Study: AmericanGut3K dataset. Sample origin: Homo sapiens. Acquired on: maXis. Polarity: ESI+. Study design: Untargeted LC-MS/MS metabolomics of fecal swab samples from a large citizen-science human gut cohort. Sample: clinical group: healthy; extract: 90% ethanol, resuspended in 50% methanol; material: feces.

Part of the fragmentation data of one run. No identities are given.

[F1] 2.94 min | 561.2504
91.0551; 0.08 | 131.0055; 0.10 | 155.0687; 0.10 | 168.1046; 0.11 | 191.0675; 0.09 | 240.9066; 0.08 | 270.9187; 0.11 | 287.1479; 0.10 | 388.9763; 0.11 | 449.8693; 0.11 | 455.4733; 0.09 | 504.0368; 0.11 | 515.9422; 0.08 | 561.2532; 1.00

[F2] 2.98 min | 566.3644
87.0448; 0.05 | 89.0609; 0.34 | 133.0864; 0.39 | 177.1120; 0.18 | 547.3329; 0.52 | 548.3343; 0.22 | 549.3356; 0.04 | 564.3588; 1.00 | 566.3618; 0.05

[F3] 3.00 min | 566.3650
89.0609; 0.41 | 133.0868; 0.44 | 177.1108; 0.18 | 221.1364; 0.10 | 547.3339; 0.78 | 548.3367; 0.23 | 549.3337; 0.05 | 564.3597; 1.00 | 566.3652; 0.11

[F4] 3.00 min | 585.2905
204.0058; 0.04 | 525.2706; 0.07 | 526.2925; 0.06 | 539.2878; 0.05 | 583.2880; 1.00 | 585.2907; 0.57

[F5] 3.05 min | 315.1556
80.0577; 0.08 | 89.0607; 0.26 | 148.0569; 0.08 | 166.0874; 0.11 | 166.1030; 0.15 | 207.0538; 0.27 | 219.1039; 0.08 | 227.0955; 0.09 | 251.0802; 0.08 | 262.1238; 0.08 | 272.1236; 0.10 | 277.0930; 0.11 | 293.1379; 0.35 | 315.1563; 1.00

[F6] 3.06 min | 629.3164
158.0811; 0.06 | 185.9387; 0.07 | 278.8478; 0.05 | 284.9958; 0.04 | 299.0907; 0.06 | 313.0342; 0.05 | 359.1255; 0.06 | 402.9959; 0.04 | 436.0659; 0.05 | 438.8958; 0.06 | 473.1984; 0.05 | 580.7596; 0.05 | 627.3338; 0.26 | 629.3182; 1.00

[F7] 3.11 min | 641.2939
132.0850; 0.28 | 133.0894; 0.57 | 378.7864; 0.27 | 392.4578; 0.26 | 418.2077; 0.33 | 470.1386; 0.28 | 574.2126; 0.27 | 580.7979; 0.39 | 583.2809; 0.44 | 584.2872; 0.39 | 599.6059; 0.29 | 602.0175; 1.00 | 637.4077; 0.40 | 638.3905; 0.74

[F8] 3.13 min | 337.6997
89.0611; 0.66 | 133.0855; 1.00 | 144.0785; 0.98 | 166.0916; 0.60 | 173.0767; 0.16 | 175.0926; 0.38 | 188.1057; 0.24 | 189.1072; 0.16 | 191.0201; 0.16 | 207.0504; 0.15 | 210.1143; 0.37 | 283.1666; 0.16 | 285.1547; 0.17 | 329.2017; 0.26

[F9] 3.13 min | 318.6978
80.0549; 0.12 | 87.0415; 0.14 | 89.0606; 1.00 | 90.0611; 0.06 | 102.0685; 0.07 | 111.0739; 0.07 | 120.0681; 0.11 | 124.0811; 0.23 | 133.0867; 0.52 | 134.0925; 0.07 | 155.1007; 0.22 | 177.1127; 0.25 | 200.1313; 0.07 | 222.1273; 0.06

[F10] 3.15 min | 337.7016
89.0614; 0.57 | 144.0768; 0.65 | 166.0918; 1.00 | 174.0703; 0.33 | 188.9774; 0.34 | 207.0536; 0.36 | 217.1028; 0.33 | 218.0999; 0.33 | 234.9056; 0.32 | 236.1054; 0.35 | 240.1155; 0.40 | 243.0658; 0.35 | 277.0919; 0.32 | 283.1728; 0.32

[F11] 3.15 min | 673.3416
613.3348; 0.13 | 671.3481; 1.00 | 673.3411; 0.22

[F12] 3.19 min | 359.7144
89.0611; 1.00 | 133.0845; 0.46 | 137.9282; 0.16 | 144.0785; 0.55 | 177.1131; 0.33 | 188.1010; 0.80 | 210.1151; 0.19 | 232.1309; 0.27 | 276.1532; 0.21 | 337.1688; 0.24 | 351.1309; 0.19 | 351.2011; 0.71 | 351.7049; 0.35 | 352.2052; 0.26

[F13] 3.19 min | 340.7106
80.0557; 0.10 | 89.0606; 0.72 | 90.0658; 0.06 | 102.0690; 0.21 | 107.0756; 0.06 | 111.0732; 0.08 | 124.0795; 0.17 | 133.0858; 1.00 | 146.0960; 0.11 | 155.0995; 0.20 | 168.1072; 0.05 | 177.1121; 0.37 | 221.1329; 0.13 | 276.9951; 0.07

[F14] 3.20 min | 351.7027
89.0598; 1.00 | 90.0645; 0.09 | 133.0846; 0.46 | 144.0778; 0.54 | 166.0891; 0.30 | 177.1102; 0.47 | 178.1228; 0.09 | 188.1021; 0.13 | 210.1179; 0.17 | 221.1391; 0.11 | 287.0868; 0.09 | 312.9544; 0.12 | 338.0120; 0.13 | 343.1794; 0.09

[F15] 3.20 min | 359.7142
89.0597; 0.71 | 107.0732; 0.26 | 133.0850; 0.85 | 144.0729; 0.25 | 166.0901; 0.43 | 177.1110; 0.33 | 188.1024; 0.65 | 210.1161; 0.46 | 232.1293; 0.26 | 251.0733; 0.17 | 296.6889; 0.18 | 350.0120; 0.16 | 351.2014; 1.00 | 351.7037; 0.19

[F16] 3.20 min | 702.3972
86.0976; 0.03 | 89.0491; 0.03 | 281.1221; 0.03 | 359.1547; 0.03 | 374.9792; 0.02 | 415.9695; 0.03 | 482.2538; 0.03 | 495.0331; 0.02 | 556.0748; 0.02 | 622.0354; 0.02 | 690.0685; 0.03 | 699.2135; 0.03 | 699.4411; 0.05 | 702.3940; 1.00

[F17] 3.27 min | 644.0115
154.0424; 0.08 | 202.9635; 0.09 | 333.9865; 0.07 | 375.1182; 0.07 | 437.9705; 0.07 | 546.8724; 0.07 | 582.0996; 0.07 | 585.9886; 0.07 | 589.7278; 0.09 | 602.0179; 0.17 | 603.0150; 0.10 | 610.7776; 0.08 | 633.1722; 0.11 | 644.0079; 1.00

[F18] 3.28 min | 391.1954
91.0539; 0.14 | 119.0716; 0.11 | 133.0847; 0.21 | 144.0737; 0.09 | 149.0262; 0.11 | 182.0559; 0.10 | 264.1938; 0.15 | 325.0350; 0.12 | 329.1350; 0.09 | 349.0039; 0.14 | 358.0063; 0.10 | 359.9731; 0.15 | 389.1861; 0.23 | 391.1923; 1.00

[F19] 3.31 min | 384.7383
80.0562; 0.12 | 89.0610; 0.96 | 102.0689; 0.19 | 124.0801; 0.29 | 133.0851; 1.00 | 155.0960; 0.22 | 164.1025; 0.08 | 177.1118; 0.32 | 199.1238; 0.21 | 221.1382; 0.18 | 239.1488; 0.05 | 243.1466; 0.06 | 244.2286; 0.05 | 309.9641; 0.05

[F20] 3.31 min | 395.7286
79.0599; 0.09 | 89.0615; 1.00 | 133.0867; 0.22 | 144.0788; 0.36 | 166.0905; 0.40 | 175.0884; 0.09 | 177.1131; 0.24 | 188.1020; 0.29 | 210.1163; 0.12 | 244.9655; 0.10 | 254.1397; 0.08 | 283.1736; 0.18 | 369.1778; 0.08 | 369.7570; 0.09

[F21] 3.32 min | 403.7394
89.0598; 0.48 | 133.0856; 0.51 | 144.0738; 0.30 | 166.0917; 1.00 | 177.1131; 0.20 | 188.0967; 0.54 | 199.1246; 0.20 | 210.1151; 0.23 | 232.1317; 0.17 | 239.7661; 0.14 | 254.1383; 0.20 | 384.2378; 0.16 | 395.2278; 0.59 | 395.7255; 0.33

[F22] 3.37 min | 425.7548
89.0604; 0.66 | 133.0842; 0.52 | 166.0899; 1.00 | 173.0841; 0.21 | 174.9585; 0.26 | 177.1141; 0.23 | 215.1141; 0.21 | 254.1516; 0.27 | 296.2078; 0.28 | 309.9046; 0.25 | 331.2234; 0.28 | 399.2498; 0.22 | 417.2393; 0.83 | 417.7500; 0.36

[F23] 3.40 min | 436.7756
89.0608; 1.00 | 133.0850; 0.99 | 155.0963; 0.19 | 166.0929; 0.25 | 177.1140; 0.59 | 178.9997; 0.14 | 188.1023; 0.23 | 199.1276; 0.38 | 221.1377; 0.44 | 243.1529; 0.14 | 265.1609; 0.21 | 327.2056; 0.13 | 428.2631; 0.31 | 435.2137; 0.33

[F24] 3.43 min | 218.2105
85.0301; 0.03 | 102.0910; 0.04 | 106.0866; 0.05 | 131.9724; 0.03 | 139.1061; 0.02 | 143.0148; 0.03 | 154.9446; 0.04 | 165.0706; 0.02 | 183.9609; 0.03 | 194.9361; 0.02 | 200.2039; 0.02 | 213.9971; 0.03 | 215.0215; 0.02 | 218.2089; 1.00

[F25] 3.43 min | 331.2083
84.9627; 0.02 | 98.9794; 0.03 | 139.0064; 0.02 | 142.9769; 0.03 | 149.0642; 0.02 | 166.0739; 0.02 | 187.1165; 0.02 | 210.1171; 0.02 | 227.1986; 0.02 | 270.0702; 0.03 | 307.2082; 0.02 | 329.1307; 0.02 | 329.1933; 0.18 | 331.2090; 1.00

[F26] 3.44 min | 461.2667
87.0457; 0.32 | 89.0609; 0.63 | 102.0689; 0.15 | 133.0856; 1.00 | 144.0824; 0.15 | 155.0983; 0.27 | 166.0906; 0.56 | 175.0971; 0.12 | 177.1099; 0.35 | 188.1031; 0.26 | 199.1302; 0.11 | 210.1114; 0.12 | 221.1361; 0.12 | 243.1515; 0.11

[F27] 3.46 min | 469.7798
89.0609; 0.37 | 133.0864; 1.00 | 144.0764; 0.36 | 166.0875; 0.27 | 177.1123; 0.27 | 188.1095; 0.42 | 210.1169; 0.38 | 221.1386; 0.21 | 232.1299; 0.46 | 243.1642; 0.26 | 458.7831; 0.23 | 461.2706; 0.91 | 461.7669; 0.49 | 467.2552; 0.30

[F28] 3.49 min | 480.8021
89.0611; 1.00 | 133.0849; 0.78 | 134.0892; 0.09 | 144.0768; 0.19 | 166.0891; 0.13 | 177.1115; 0.71 | 188.1034; 0.20 | 199.1204; 0.23 | 210.1195; 0.24 | 221.1387; 0.27 | 243.1448; 0.13 | 406.2420; 0.09 | 479.2465; 0.35 | 480.8007; 0.13

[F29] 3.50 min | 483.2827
89.0600; 0.89 | 102.0676; 0.15 | 133.0856; 1.00 | 144.0777; 0.18 | 166.0913; 0.73 | 177.1111; 0.62 | 188.1019; 0.43 | 199.1270; 0.13 | 202.8269; 0.08 | 210.1137; 0.33 | 221.1360; 0.63 | 232.1322; 0.17 | 254.1382; 0.14 | 272.1542; 0.13

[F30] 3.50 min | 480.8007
87.0452; 0.15 | 89.0611; 0.30 | 103.0420; 0.15 | 133.0842; 1.00 | 134.0886; 0.14 | 153.0044; 0.14 | 155.0973; 0.17 | 177.1119; 0.63 | 188.1026; 0.24 | 199.1261; 0.35 | 221.1426; 0.33 | 243.1489; 0.25 | 472.2855; 0.16 | 479.2574; 0.14

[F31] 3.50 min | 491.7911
89.0616; 0.52 | 133.0871; 1.00 | 149.0270; 0.14 | 166.0883; 0.24 | 177.1087; 0.37 | 188.1066; 0.16 | 193.0474; 0.36 | 210.1144; 0.27 | 221.1371; 0.22 | 243.1515; 0.17 | 254.1413; 0.23 | 331.1765; 0.16 | 483.2796; 0.93 | 483.7807; 0.37

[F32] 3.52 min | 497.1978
80.0563; 0.16 | 84.9263; 0.08 | 87.0452; 0.11 | 89.0612; 0.35 | 124.0807; 0.13 | 133.0849; 1.00 | 137.8915; 0.09 | 155.0987; 0.22 | 177.1118; 0.41 | 199.1234; 0.13 | 494.2797; 0.23 | 494.7691; 0.21 | 495.2774; 0.10 | 497.1978; 0.65

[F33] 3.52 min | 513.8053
89.0614; 0.64 | 133.0870; 1.00 | 166.0877; 0.48 | 177.1120; 0.69 | 188.1074; 0.22 | 210.1166; 0.50 | 221.1379; 0.23 | 232.1358; 0.29 | 243.1403; 0.24 | 254.1431; 0.22 | 503.3264; 0.20 | 505.2966; 0.54 | 505.7914; 0.61 | 513.8068; 0.72

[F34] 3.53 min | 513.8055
89.0606; 0.64 | 133.0862; 1.00 | 166.0915; 0.24 | 177.1125; 0.34 | 188.1027; 0.45 | 210.1055; 0.12 | 221.1468; 0.19 | 232.1319; 0.22 | 254.1473; 0.22 | 502.8206; 0.34 | 503.3125; 0.11 | 505.2935; 0.82 | 505.8000; 0.50 | 512.2492; 0.17

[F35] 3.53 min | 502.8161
89.0609; 0.80 | 102.0719; 0.15 | 133.0852; 1.00 | 144.0780; 0.26 | 166.0883; 0.18 | 168.1047; 0.13 | 177.1118; 0.56 | 188.1031; 0.15 | 199.1222; 0.17 | 210.1182; 0.16 | 221.1406; 0.37 | 265.1597; 0.23 | 494.2951; 0.12 | 501.2576; 0.34

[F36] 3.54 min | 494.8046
80.0564; 0.17 | 89.0608; 0.71 | 90.0659; 0.11 | 102.0668; 0.09 | 124.0830; 0.08 | 133.0851; 1.00 | 155.0986; 0.33 | 168.1070; 0.08 | 177.1120; 0.60 | 178.1163; 0.08 | 199.1239; 0.32 | 221.1328; 0.10 | 267.1969; 0.08 | 283.1758; 0.09

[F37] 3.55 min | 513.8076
89.0607; 1.00 | 131.0678; 0.57 | 133.0883; 0.84 | 134.0927; 0.40 | 177.1108; 0.28 | 188.1038; 0.58 | 221.1384; 0.94 | 232.1331; 0.48 | 254.1395; 0.34 | 265.1675; 0.32 | 494.8226; 0.29 | 505.2938; 0.37 | 511.1815; 0.71 | 513.8076; 0.38

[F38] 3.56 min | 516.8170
87.0455; 0.20 | 89.0598; 0.60 | 124.0802; 0.09 | 133.0851; 1.00 | 149.0202; 0.09 | 155.0988; 0.14 | 175.0952; 0.09 | 177.1126; 0.48 | 199.1245; 0.26 | 210.0976; 0.10 | 221.1396; 0.25 | 232.1300; 0.08 | 243.1549; 0.19 | 265.1598; 0.11

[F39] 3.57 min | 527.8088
89.0606; 1.00 | 133.0863; 0.85 | 155.0961; 0.17 | 166.0927; 0.46 | 175.0983; 0.24 | 177.1135; 0.65 | 188.1022; 0.45 | 210.1139; 0.38 | 221.1396; 0.30 | 232.1295; 0.17 | 254.1459; 0.17 | 276.1535; 0.28 | 483.2905; 0.16 | 516.8159; 0.19

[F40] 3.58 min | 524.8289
89.0607; 0.63 | 117.0923; 0.11 | 124.0717; 0.11 | 133.0852; 1.00 | 144.0755; 0.20 | 155.0949; 0.11 | 177.1136; 0.51 | 188.1014; 0.21 | 199.1208; 0.15 | 254.1405; 0.14 | 287.1776; 0.13 | 296.1982; 0.17 | 523.2191; 0.13 | 523.2696; 0.52

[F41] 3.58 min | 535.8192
89.0599; 0.56 | 133.0856; 1.00 | 149.0242; 0.34 | 177.1137; 0.50 | 193.0494; 0.74 | 221.1357; 0.22 | 232.1302; 0.24 | 237.0736; 0.29 | 298.1687; 0.32 | 519.2350; 0.48 | 527.3164; 0.35 | 527.7970; 0.22 | 527.8272; 0.29 | 535.8163; 0.35

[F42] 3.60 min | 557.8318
89.0620; 0.87 | 133.0858; 0.97 | 166.0897; 0.24 | 177.1115; 0.22 | 188.1029; 0.30 | 210.1211; 0.18 | 232.1324; 0.40 | 254.1443; 0.27 | 298.1678; 0.20 | 546.8416; 0.34 | 549.3166; 0.79 | 549.8219; 0.67 | 550.3138; 0.31 | 557.8337; 1.00

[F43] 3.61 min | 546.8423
87.0465; 0.16 | 89.0612; 0.59 | 133.0864; 1.00 | 134.0898; 0.14 | 144.0768; 0.31 | 155.0991; 0.15 | 166.0927; 0.13 | 177.1096; 0.50 | 188.1012; 0.32 | 199.1294; 0.26 | 221.1361; 0.15 | 232.1309; 0.27 | 265.1627; 0.17 | 545.2902; 0.26

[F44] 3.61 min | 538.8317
80.0589; 0.18 | 89.0607; 1.00 | 102.0697; 0.26 | 103.0410; 0.13 | 133.0851; 0.74 | 146.0922; 0.11 | 155.1003; 0.23 | 177.1138; 0.49 | 199.1270; 0.24 | 221.1381; 0.32 | 243.1514; 0.19 | 263.1647; 0.11 | 265.1636; 0.12 | 353.2210; 0.10

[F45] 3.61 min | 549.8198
80.0570; 0.13 | 89.0605; 0.93 | 90.0639; 0.14 | 124.0804; 0.18 | 133.0848; 1.00 | 175.0960; 0.17 | 177.1180; 0.22 | 181.0600; 0.12 | 188.1034; 0.33 | 210.1117; 0.35 | 222.1412; 0.13 | 243.1530; 0.12 | 254.1437; 0.38 | 275.1214; 0.12

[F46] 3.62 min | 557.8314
89.0612; 0.63 | 90.0649; 0.20 | 103.0408; 0.26 | 133.0833; 0.36 | 177.1129; 0.81 | 210.1155; 0.29 | 243.1509; 0.17 | 254.1416; 0.28 | 276.1585; 0.26 | 546.8402; 0.37 | 549.3170; 0.82 | 549.8221; 0.64 | 555.2029; 0.19 | 557.8336; 1.00

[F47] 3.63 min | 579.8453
89.0611; 0.54 | 133.0854; 0.40 | 177.1162; 0.38 | 188.1070; 0.15 | 193.0496; 0.19 | 221.1400; 0.16 | 237.0735; 0.23 | 563.2678; 0.25 | 569.3573; 0.34 | 571.3312; 0.50 | 571.8312; 0.36 | 572.3340; 0.21 | 577.8741; 0.20 | 579.8444; 1.00

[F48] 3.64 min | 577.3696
89.0609; 0.93 | 117.0937; 0.27 | 124.0825; 0.36 | 133.0851; 1.00 | 144.0770; 0.31 | 177.1108; 0.88 | 193.0487; 0.29 | 232.1331; 0.34 | 237.0742; 0.44 | 563.2755; 0.47 | 568.8563; 0.59 | 569.3585; 0.37 | 571.3343; 0.79 | 577.3628; 0.25

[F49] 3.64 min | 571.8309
89.0604; 0.98 | 124.0816; 0.23 | 133.0869; 1.00 | 166.0898; 0.38 | 177.1113; 0.25 | 188.0984; 0.26 | 210.1135; 0.19 | 221.1390; 0.15 | 232.1264; 0.27 | 243.1487; 0.13 | 254.1375; 0.16 | 298.1731; 0.10 | 549.3099; 0.10 | 568.8484; 0.16

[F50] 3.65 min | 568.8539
80.0542; 0.16 | 89.0608; 1.00 | 133.0885; 0.75 | 144.0587; 0.13 | 144.0794; 0.22 | 146.0965; 0.13 | 155.1001; 0.26 | 166.0878; 0.43 | 177.1098; 0.57 | 221.1370; 0.52 | 232.1292; 0.23 | 265.1664; 0.15 | 567.2995; 0.53 | 568.8472; 0.32

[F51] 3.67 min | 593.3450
89.0615; 1.00 | 113.0612; 0.18 | 133.0853; 0.87 | 144.0812; 0.24 | 155.0981; 0.15 | 177.1112; 0.65 | 188.1031; 0.29 | 210.1139; 0.35 | 221.1413; 0.20 | 232.1320; 0.19 | 254.1489; 0.18 | 589.8043; 0.23 | 590.3246; 0.31 | 591.3746; 0.22

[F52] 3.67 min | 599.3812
89.0602; 0.68 | 133.0852; 1.00 | 144.0786; 0.17 | 177.1098; 0.61 | 210.1143; 0.17 | 243.1534; 0.19 | 276.1592; 0.21 | 590.8700; 0.50 | 591.3253; 0.18 | 591.3699; 0.20 | 591.8693; 0.21 | 593.3443; 0.27 | 597.3007; 0.14 | 599.3837; 0.39

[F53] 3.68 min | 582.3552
87.0458; 0.22 | 89.0607; 0.46 | 124.0798; 0.24 | 133.0859; 1.00 | 155.0980; 0.26 | 177.1126; 0.65 | 199.1237; 0.68 | 221.1403; 0.54 | 232.1235; 0.17 | 243.1485; 0.24 | 309.1913; 0.16 | 371.2190; 0.15 | 560.8623; 0.13 | 580.3437; 0.18

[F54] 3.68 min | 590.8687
89.0595; 0.75 | 124.0830; 0.20 | 133.0853; 1.00 | 177.1137; 0.32 | 210.1186; 0.27 | 221.1437; 0.10 | 243.1530; 0.13 | 251.0305; 0.10 | 265.1597; 0.18 | 276.1568; 0.16 | 296.1892; 0.12 | 441.2341; 0.10 | 554.1008; 0.12 | 589.3186; 0.30

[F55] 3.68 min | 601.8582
89.0606; 0.76 | 133.0882; 0.55 | 166.0864; 0.23 | 177.1100; 0.55 | 232.1286; 0.31 | 254.1400; 0.19 | 298.1719; 0.18 | 479.0625; 0.22 | 590.8635; 0.41 | 591.3625; 0.20 | 593.3467; 0.39 | 593.8478; 0.90 | 599.3891; 0.27 | 601.8560; 1.00

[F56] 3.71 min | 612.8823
88.0508; 0.13 | 89.0622; 0.13 | 124.0818; 0.10 | 133.0863; 1.00 | 144.0738; 0.23 | 155.1000; 0.10 | 177.1123; 0.19 | 221.1395; 0.23 | 232.1306; 0.18 | 254.1464; 0.10 | 274.1814; 0.10 | 339.7381; 0.10 | 611.3204; 0.23 | 612.8732; 0.13

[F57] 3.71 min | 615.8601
89.0606; 0.41 | 90.0637; 0.15 | 133.0840; 1.00 | 177.1166; 0.17 | 182.9727; 0.22 | 204.9705; 0.16 | 243.9482; 0.16 | 245.9353; 0.44 | 247.9301; 0.21 | 254.1523; 0.20 | 276.1538; 0.22 | 309.9567; 0.18 | 373.9654; 0.16 | 612.8813; 0.28

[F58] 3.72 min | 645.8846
89.0616; 0.50 | 133.0863; 0.71 | 177.1113; 0.48 | 221.1373; 0.32 | 283.1782; 0.22 | 626.3821; 0.27 | 634.9032; 0.27 | 635.8810; 0.22 | 637.3755; 0.41 | 643.2655; 0.27 | 643.4149; 0.31 | 643.9055; 0.32 | 644.0117; 0.59 | 645.8886; 1.00

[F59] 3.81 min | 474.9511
89.0603; 1.00 | 111.1305; 0.16 | 133.0869; 0.53 | 134.0895; 0.13 | 155.0737; 0.13 | 166.0834; 0.21 | 177.1138; 0.31 | 199.1212; 0.12 | 204.7748; 0.13 | 219.1197; 0.12 | 275.1518; 0.13 | 298.6756; 0.12 | 468.7707; 0.16 | 472.5768; 0.13

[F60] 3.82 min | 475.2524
80.0560; 0.05 | 87.0456; 0.06 | 89.0592; 0.27 | 124.0803; 0.06 | 133.0854; 0.23 | 146.0929; 0.10 | 155.1004; 0.08 | 166.0881; 0.07 | 175.1017; 0.05 | 177.1133; 0.12 | 199.1252; 0.08 | 265.1617; 0.04 | 279.8385; 0.05 | 475.2492; 1.00

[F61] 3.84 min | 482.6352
80.0557; 0.24 | 89.0611; 1.00 | 103.0405; 0.15 | 124.0807; 0.24 | 133.0859; 0.97 | 146.0910; 0.25 | 155.0966; 0.32 | 166.0887; 0.51 | 177.1140; 0.69 | 188.1027; 0.36 | 210.1148; 0.28 | 232.1320; 0.22 | 265.1635; 0.17 | 437.2445; 0.18

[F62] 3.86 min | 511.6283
89.0596; 0.82 | 177.1125; 1.00 | 199.1174; 0.94 | 209.7600; 0.62 | 215.1312; 1.00 | 232.1328; 0.69 | 250.8011; 0.55 | 254.1175; 0.58 | 265.1468; 0.76 | 276.1629; 0.76 | 381.0943; 0.54 | 503.3123; 0.63 | 505.9570; 0.87 | 506.2868; 0.90

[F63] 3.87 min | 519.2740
89.0606; 0.20 | 102.0677; 0.09 | 133.0876; 0.21 | 144.0845; 0.09 | 155.1106; 0.09 | 166.0898; 0.07 | 168.1081; 0.07 | 177.1110; 0.14 | 199.1234; 0.13 | 232.1290; 0.08 | 298.1745; 0.08 | 496.5952; 0.07 | 516.2623; 0.07 | 519.2794; 1.00

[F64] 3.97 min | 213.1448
126.0841; 0.08 | 129.0947; 0.06 | 131.9306; 0.12 | 133.0342; 0.05 | 153.0925; 0.08 | 167.0279; 0.10 | 170.0797; 0.07 | 177.1279; 0.09 | 195.1361; 0.06 | 196.1711; 0.06 | 213.1471; 1.00

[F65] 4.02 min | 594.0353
87.0460; 0.17 | 89.0612; 0.52 | 107.0690; 0.15 | 127.0164; 0.14 | 133.0869; 1.00 | 146.0909; 0.16 | 155.0991; 0.45 | 177.1122; 0.62 | 199.1231; 0.37 | 206.7956; 0.13 | 210.1141; 0.14 | 221.1371; 0.30 | 243.1428; 0.15 | 591.6632; 0.12

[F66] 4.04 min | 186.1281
75.0274; 0.25 | 84.9603; 0.07 | 95.0114; 0.09 | 99.0624; 0.10 | 118.9499; 0.10 | 127.0922; 0.06 | 143.0778; 0.07 | 145.1050; 0.20 | 159.0058; 0.07 | 163.1153; 1.00 | 167.1454; 0.07 | 180.0191; 0.07 | 181.1229; 0.23 | 182.1335; 0.14

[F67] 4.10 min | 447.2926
140.1021; 0.07 | 143.0681; 0.07 | 149.0952; 0.07 | 158.9788; 0.10 | 168.9808; 0.07 | 232.2757; 0.09 | 244.1173; 0.07 | 265.0060; 0.07 | 271.1290; 0.08 | 289.0096; 0.08 | 428.9890; 0.08 | 444.6677; 0.07 | 445.2074; 0.11 | 447.2969; 1.00

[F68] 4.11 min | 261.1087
138.9854; 0.43 | 149.0234; 1.00 | 182.9884; 0.49 | 212.9707; 0.64

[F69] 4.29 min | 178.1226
74.9302; 0.07 | 115.0546; 0.10 | 119.0442; 0.17 | 121.1034; 0.17 | 132.8902; 0.09 | 145.1009; 0.08 | 178.1203; 1.00

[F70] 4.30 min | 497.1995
117.0682; 0.06 | 144.0811; 0.11 | 175.1121; 0.06 | 247.9679; 0.09 | 301.0779; 0.07 | 314.0970; 0.06 | 363.2205; 0.06 | 377.1574; 0.21 | 413.8481; 0.11 | 437.1850; 0.13 | 439.1946; 0.06 | 452.3052; 0.12 | 475.0610; 0.06 | 497.1966; 1.00

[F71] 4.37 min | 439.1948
107.0888; 0.06 | 129.0898; 0.07 | 244.1261; 0.10 | 260.9915; 0.07 | 323.9742; 0.11 | 331.7468; 0.07 | 338.3655; 0.07 | 339.1427; 0.07 | 360.2252; 0.08 | 377.2011; 0.07 | 379.1645; 0.21 | 379.2217; 0.08 | 437.1756; 0.07 | 439.1967; 1.00

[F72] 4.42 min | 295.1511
95.0869; 0.24 | 137.0949; 0.09 | 151.1089; 0.07 | 153.1265; 0.09 | 157.0855; 0.11 | 212.1497; 0.07 | 235.1295; 0.33 | 244.0176; 0.07 | 273.0791; 0.07 | 277.2110; 0.07 | 279.0452; 0.07 | 293.1447; 0.22 | 293.3023; 0.08 | 295.1475; 1.00

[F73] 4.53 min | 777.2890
121.8463; 0.09 | 224.0330; 0.09 | 237.0760; 0.16 | 268.8063; 0.07 | 325.1264; 0.07 | 336.0086; 0.09 | 385.0968; 0.10 | 386.0989; 0.19 | 548.8082; 0.07 | 649.4816; 0.13 | 719.7733; 0.07 | 720.3073; 0.06 | 774.3596; 0.06 | 777.2948; 1.00

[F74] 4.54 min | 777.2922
149.0219; 0.17 | 178.0320; 0.07 | 338.1977; 0.08 | 350.9456; 0.08 | 429.1276; 0.12 | 442.2334; 0.08 | 464.7295; 0.09 | 549.0470; 0.08 | 601.7760; 0.09 | 733.0178; 0.07 | 751.4523; 0.08 | 760.7780; 0.15 | 770.6620; 0.09 | 777.2925; 1.00

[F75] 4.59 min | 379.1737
93.0681; 0.05 | 133.0874; 0.05 | 135.1249; 0.06 | 169.1242; 0.10 | 177.1316; 0.05 | 199.1053; 0.05 | 208.9450; 0.08 | 259.1274; 0.07 | 319.1572; 0.08 | 321.2025; 0.05 | 360.2612; 0.05 | 363.2244; 0.05 | 377.0028; 0.05 | 379.1711; 1.00

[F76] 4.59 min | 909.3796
194.0500; 0.75 | 215.0302; 1.00 | 331.0035; 0.50 | 401.9729; 0.52 | 430.0935; 0.54 | 430.1336; 0.52 | 437.4539; 0.85 | 491.2126; 0.75 | 551.3042; 0.54 | 706.2833; 0.62 | 712.0235; 0.52 | 775.4231; 0.58 | 905.4279; 0.77 | 906.1708; 0.62

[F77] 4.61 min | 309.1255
107.0873; 0.88 | 123.0780; 0.65 | 162.0557; 0.59 | 190.0756; 0.65 | 193.0565; 0.59 | 193.1087; 0.49 | 238.0548; 0.57 | 245.9129; 0.51 | 249.0748; 0.63 | 249.1071; 1.00 | 260.9338; 0.51 | 271.9287; 0.55 | 275.2126; 0.65 | 307.1705; 0.80

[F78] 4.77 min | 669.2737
243.1491; 0.10 | 324.8529; 0.10 | 365.1547; 0.10 | 458.1500; 0.11 | 491.5351; 0.11 | 609.2543; 0.18 | 611.2431; 0.10 | 622.0312; 0.10 | 624.2125; 0.14 | 627.0134; 0.10 | 637.8622; 0.14 | 666.3242; 0.11 | 666.3745; 0.14 | 669.2737; 1.00

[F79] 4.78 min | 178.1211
119.0504; 0.18 | 130.9999; 0.07 | 137.1331; 0.10 | 149.0102; 0.06 | 149.0272; 0.09 | 150.0685; 0.08 | 167.0266; 0.09 | 171.9687; 0.06 | 178.1240; 1.00

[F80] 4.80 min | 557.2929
117.0891; 0.03 | 157.1013; 0.04 | 175.1337; 0.15 | 177.1162; 0.04 | 216.1336; 0.04 | 287.0811; 0.05 | 344.1666; 0.04 | 407.3030; 0.05 | 486.9243; 0.03 | 487.9480; 0.04 | 490.7682; 0.04 | 540.9642; 0.04 | 541.3906; 0.09 | 557.2914; 1.00

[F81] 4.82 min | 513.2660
215.1199; 0.08 | 226.9635; 0.07 | 235.9439; 0.09 | 361.2090; 0.07 | 377.2197; 0.09 | 389.2224; 0.08 | 448.7003; 0.07 | 461.0716; 0.08 | 461.2231; 0.08 | 471.8739; 0.08 | 480.9026; 0.10 | 489.9937; 0.09 | 490.2406; 0.09 | 513.2637; 1.00

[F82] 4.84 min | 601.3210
117.0595; 0.12 | 135.1168; 0.09 | 230.0820; 0.12 | 287.1613; 0.15 | 336.1653; 0.09 | 407.1999; 0.09 | 431.2009; 0.10 | 501.3321; 0.09 | 539.2592; 0.16 | 556.0346; 0.09 | 575.1711; 0.12 | 599.2326; 0.09 | 599.3348; 0.11 | 601.3209; 1.00

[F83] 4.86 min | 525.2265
117.9993; 0.07 | 140.0660; 0.08 | 159.1051; 0.07 | 161.1390; 0.08 | 203.1432; 0.18 | 205.0974; 0.08 | 285.1470; 0.07 | 405.1899; 0.09 | 427.0024; 0.09 | 446.2244; 0.09 | 465.2125; 0.21 | 487.1392; 0.08 | 505.0136; 0.09 | 525.2338; 1.00

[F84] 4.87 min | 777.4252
83.0497; 0.09 | 89.0622; 0.08 | 161.0054; 0.07 | 259.1589; 0.07 | 274.9663; 0.10 | 275.1695; 0.09 | 297.1666; 0.06 | 371.2047; 0.06 | 526.2098; 0.09 | 538.1505; 0.08 | 539.1975; 0.06 | 732.9385; 0.09 | 774.6897; 0.08 | 777.4205; 1.00

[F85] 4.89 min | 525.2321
95.0854; 0.06 | 121.0663; 0.06 | 203.1438; 0.06 | 285.1495; 0.12 | 299.1423; 0.07 | 345.1655; 0.06 | 382.8332; 0.05 | 405.1918; 0.08 | 405.2300; 0.07 | 465.2038; 0.13 | 466.2114; 0.06 | 516.6651; 0.06 | 523.2044; 0.10 | 525.2316; 1.00

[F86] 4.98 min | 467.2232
81.0714; 0.06 | 133.0825; 0.05 | 171.1357; 0.07 | 175.1312; 0.05 | 199.1195; 0.07 | 258.9917; 0.06 | 281.1235; 0.10 | 285.1410; 0.06 | 347.1952; 0.19 | 407.2084; 0.17 | 409.1838; 0.13 | 414.1550; 0.08 | 453.3051; 0.08 | 467.2248; 1.00

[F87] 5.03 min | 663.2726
297.1809; 0.10 | 339.3029; 0.10 | 343.1268; 1.00 | 361.1725; 0.15 | 363.2169; 0.11 | 448.2221; 0.10 | 475.1898; 0.10 | 519.2120; 0.10 | 534.9677; 0.09 | 581.0528; 0.11 | 659.4547; 0.09 | 661.2921; 0.09 | 661.3854; 0.10 | 663.2798; 0.42

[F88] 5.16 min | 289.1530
74.9340; 0.07 | 88.0756; 0.08 | 102.0544; 0.11 | 109.0948; 0.08 | 228.0357; 0.10 | 242.2436; 0.13 | 242.2667; 0.16 | 252.1995; 0.09 | 256.1360; 0.07 | 269.2209; 0.07 | 270.2829; 0.10 | 272.2567; 0.10 | 280.1430; 0.08 | 289.1496; 1.00

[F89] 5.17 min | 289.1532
98.0977; 0.08 | 107.0682; 0.05 | 118.0845; 0.08 | 120.9482; 0.06 | 210.9026; 0.06 | 215.0817; 0.08 | 241.9832; 0.05 | 242.2456; 0.15 | 270.2313; 0.07 | 287.1979; 0.07 | 289.1523; 1.00

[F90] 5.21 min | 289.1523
84.9602; 1.00 | 106.0840; 0.56 | 112.1253; 0.86 | 120.0671; 0.64 | 120.9608; 0.56 | 134.0803; 0.64 | 149.0943; 0.58 | 151.1450; 0.92 | 203.1750; 0.58 | 203.2201; 0.58 | 230.2128; 0.67 | 242.2466; 0.50 | 259.1102; 0.56 | 271.0880; 0.58

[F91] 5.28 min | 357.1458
95.0851; 0.07 | 123.1154; 0.08 | 135.0462; 0.07 | 149.1198; 0.11 | 151.1065; 0.07 | 153.0688; 0.06 | 195.0937; 0.06 | 203.0929; 0.06 | 224.0834; 0.07 | 315.1792; 0.14 | 332.2018; 0.12 | 337.2207; 0.08 | 355.2724; 0.06 | 357.1504; 1.00
